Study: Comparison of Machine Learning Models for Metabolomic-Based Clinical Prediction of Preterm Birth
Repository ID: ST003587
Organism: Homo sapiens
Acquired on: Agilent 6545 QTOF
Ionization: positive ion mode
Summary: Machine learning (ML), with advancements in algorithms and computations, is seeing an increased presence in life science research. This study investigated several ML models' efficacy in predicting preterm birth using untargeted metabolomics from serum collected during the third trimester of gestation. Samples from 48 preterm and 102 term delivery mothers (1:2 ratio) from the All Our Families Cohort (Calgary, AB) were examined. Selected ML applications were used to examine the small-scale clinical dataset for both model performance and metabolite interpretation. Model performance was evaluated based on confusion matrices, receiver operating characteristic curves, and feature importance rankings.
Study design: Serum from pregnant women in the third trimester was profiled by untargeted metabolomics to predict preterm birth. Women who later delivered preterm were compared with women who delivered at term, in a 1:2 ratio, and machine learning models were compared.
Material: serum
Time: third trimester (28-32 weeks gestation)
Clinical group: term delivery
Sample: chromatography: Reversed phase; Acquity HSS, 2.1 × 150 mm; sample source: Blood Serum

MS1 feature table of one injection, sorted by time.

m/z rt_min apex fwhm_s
600.879 0.82 1.1e3 2
200.040 0.82 8.6e2 4
310.911 0.82 8.4e2 3
676.858 0.82 8.3e2 3
940.815 0.82 7.7e2 2
582.861 0.82 7.3e2 2
448.177 0.83 1.5e3 1
514.872 0.83 8.7e2 2
106.950 0.83 7.8e2 3
454.202 0.83 1.1e3 3
620.026 0.83 7.2e2 2
221.018 0.84 4.1e3 4
484.052 0.84 3.7e3 3
488.870 0.84 3.2e3 2
624.845 0.84 3.0e3 1
556.858 0.84 2.8e3 2
692.832 0.84 2.8e3 1
552.039 0.84 1.0e3 3
490.867 0.84 8.9e2 1
420.883 0.85 5.3e3 2
352.896 0.85 4.7e3 1
553.166 0.85 1.5e3 2
284.909 0.85 1.5e3 2
232.896 0.85 1.3e3 2
422.880 0.85 1.2e3 1
354.893 0.85 1.2e3 2
673.167 0.85 9.0e2 1
410.854 0.85 2.1e3 2
478.842 0.85 1.2e3 1
412.851 0.85 1.1e3 2
546.829 0.85 1.0e3 1
480.838 0.85 7.6e2 2
342.867 0.86 1.3e3 2
274.880 0.86 9.0e2 3
400.826 0.86 9.8e2 2
364.052 0.87 1.4e3 2
402.823 0.87 9.9e2 2
334.835 0.87 7.1e2 2
208.891 0.87 1.6e3 3
206.893 0.88 3.2e3 3
156.042 0.88 1.1e3 2
225.034 0.88 8.2e2 2
200.068 0.88 7.9e2 2
266.849 0.88 9.8e2 2
264.852 0.88 8.5e2 2
152.022 0.89 1.1e3 1
383.114 0.90 4.3e3 7
333.177 0.91 1.3e3 4
96.922 0.91 1.3e3 6
312.781 0.91 1.1e3 4
378.924 0.91 1.1e3 6
207.145 0.91 9.8e2 3
227.125 0.91 5.3e3 8
189.134 0.91 4.6e3 3
98.058 0.91 2.9e3 7
90.091 0.91 2.3e3 13
196.864 0.91 2.1e3 4
219.026 0.91 1.5e3 6
374.733 0.91 1.3e3 4
430.695 0.91 1.3e3 3
432.692 0.91 1.1e3 3
316.775 0.91 9.8e2 4
494.840 0.91 9.1e2 4
370.739 0.91 8.7e2 3
490.650 0.91 7.8e2 3
80.947 0.92 4.6e3 7
256.820 0.92 4.2e3 4
254.823 0.92 3.2e3 4
198.862 0.92 2.5e3 4
138.906 0.92 7.0e2 5
372.736 0.92 1.5e3 4
314.778 0.92 1.5e3 4
340.046 0.92 1.3e3 8
154.058 0.92 1.1e3 7
258.817 0.93 1.6e3 4
82.945 0.93 1.4e3 7
396.008 0.93 7.9e2 6
261.011 0.93 1.5e3 7
320.965 0.93 9.3e2 6
219.170 0.94 1.2e3 4
376.927 0.94 9.7e2 6
223.164 0.94 7.6e2 4
74.096 0.94 1.1e3 4
166.084 0.96 3.2e3 8
154.084 0.96 2.4e3 9
209.186 0.96 1.7e3 3
174.150 0.96 1.6e3 5
123.091 0.96 1.6e3 4
143.118 0.96 1.5e3 3
318.969 0.96 1.5e3 7
214.140 0.96 1.2e3 4
208.154 0.96 1.1e3 5
102.091 0.96 9.7e2 10
102.127 0.96 9.2e2 7
215.175 0.96 7.9e2 6
276.216 0.96 4.2e3 5
338.049 0.96 4.0e3 9
180.101 0.96 2.5e3 6
153.102 0.96 1.5e3 4
176.127 0.96 1.4e3 8
